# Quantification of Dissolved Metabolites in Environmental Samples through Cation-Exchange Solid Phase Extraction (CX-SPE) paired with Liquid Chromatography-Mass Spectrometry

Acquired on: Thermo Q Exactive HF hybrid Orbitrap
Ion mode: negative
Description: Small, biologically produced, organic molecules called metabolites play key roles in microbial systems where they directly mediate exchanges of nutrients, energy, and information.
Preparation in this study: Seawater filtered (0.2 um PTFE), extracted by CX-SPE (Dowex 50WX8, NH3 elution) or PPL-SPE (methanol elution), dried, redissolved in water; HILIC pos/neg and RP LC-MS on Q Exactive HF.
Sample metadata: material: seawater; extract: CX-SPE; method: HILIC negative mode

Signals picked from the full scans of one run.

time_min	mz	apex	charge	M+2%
0.15	120.044	4.0e4	-	-
0.15	110.939	3.9e4	-	-
0.17	68.024	5.2e4	-	-
0.17	420.171	3.7e4	-	-
0.19	112.998	1.6e5	-	-
0.19	61.116	1.3e5	-	-
0.19	167.836	5.8e4	-	-
0.19	143.915	4.8e4	-	-
0.19	158.016	4.5e4	-	-
0.19	113.023	3.8e4	-	-
0.20	85.040	1.4e5	-	-
0.20	188.939	8.6e4	-	-
0.20	169.834	5.8e4	-	-
0.20	129.030	5.0e4	-	-
0.22	96.008	1.8e5	-	-
0.22	102.055	9.5e4	-	-
0.22	61.027	6.6e4	-	-
0.22	240.089	5.1e4	-	-
0.22	91.039	4.6e4	-	-
0.22	108.044	4.4e4	-	-
0.22	326.188	3.8e4	-	-
0.23	97.040	2.1e5	-	-
0.23	121.029	1.5e5	-	-
0.23	110.024	1.1e5	-	-
0.23	174.067	9.1e4	-	-
0.23	227.283	6.8e4	-	-
0.23	126.066	5.7e4	-	-
0.23	243.088	4.1e4	-	-
0.23	149.071	4.0e4	-	-
0.23	254.105	4.0e4	-	-
0.25	128.034	1.0e5	-	-
0.25	157.011	6.9e4	-	-
0.25	228.932	4.4e4	-	-
0.27	73.028	2.9e5	-	-
0.27	61.002	2.6e5	-	-
0.27	176.082	7.8e4	-	-
0.27	123.019	5.7e4	-	-
0.27	170.046	5.1e4	-	-
0.27	131.061	4.9e4	-	-
0.27	154.061	4.7e4	-	-
0.27	151.051	4.6e4	-	-
0.27	107.060	4.4e4	-	-
0.27	149.054	4.3e4	-	-
0.27	119.946	3.7e4	-	-
0.27	96.019	3.6e4	-	-
0.28	218.105	5.6e4	-	-
0.28	151.039	5.2e4	-	-
0.28	158.055	4.9e4	-	-
0.28	419.187	4.0e4	-	-
0.30	196.064	1.0e5	-	-
0.30	93.028	5.4e4	-	-
0.30	214.109	4.2e4	-	-
0.30	172.070	4.2e4	-	-
0.30	266.117	3.8e4	-	-
0.30	129.045	3.7e4	-	-
0.31	122.035	2.7e5	-	-
0.31	162.078	2.3e5	-	-
0.31	123.067	2.2e5	-	-
0.31	225.089	1.4e5	-	-
0.31	249.970	1.3e5	-	-
0.31	156.056	1.3e5	-	-
0.31	167.053	1.2e5	-	-
0.31	188.094	1.0e5	-	-
0.31	110.071	9.6e4	-	-
0.31	223.074	7.0e4	-	-
0.31	146.046	6.2e4	-	-
0.31	149.083	6.1e4	-	-
0.31	180.077	5.4e4	-	-
0.31	242.105	5.3e4	-	-
0.31	215.094	5.2e4	-	-
0.31	252.101	5.2e4	-	-
0.31	124.059	4.3e4	-	-
0.31	183.004	3.5e4	-	-
0.33	72.008	1.9e5	-	-
0.33	272.019	1.6e5	-	-
0.33	215.068	5.6e4	-	-
0.33	215.105	4.9e4	-	-
0.33	148.070	3.9e4	-	-
0.33	137.071	3.8e4	-	-
0.35	162.959	6.7e4	-	-
0.35	227.272	6.6e4	-	-
0.35	78.918	3.6e4	-	-
0.36	117.091	1.3e5	-	-
0.36	76.987	1.2e5	-	-
0.36	178.054	4.5e4	-	-
0.38	127.076	5.2e4	-	-
0.38	339.905	5.0e4	-	-
0.40	89.013	2.9e5	-	-
0.40	134.071	2.0e5	-	-
0.40	160.051	1.9e5	-	-
0.40	108.019	1.8e5	-	-
0.40	174.078	1.7e5	-	-
0.40	161.046	1.7e5	-	-
0.40	183.067	1.6e5	-	-
0.40	210.079	1.6e5	-	-
0.40	216.089	1.6e5	-	-
0.40	119.024	1.5e5	-	-
0.40	158.047	1.4e5	-	-
0.40	156.056	1.4e5	-	-
0.40	148.062	1.3e5	-	-
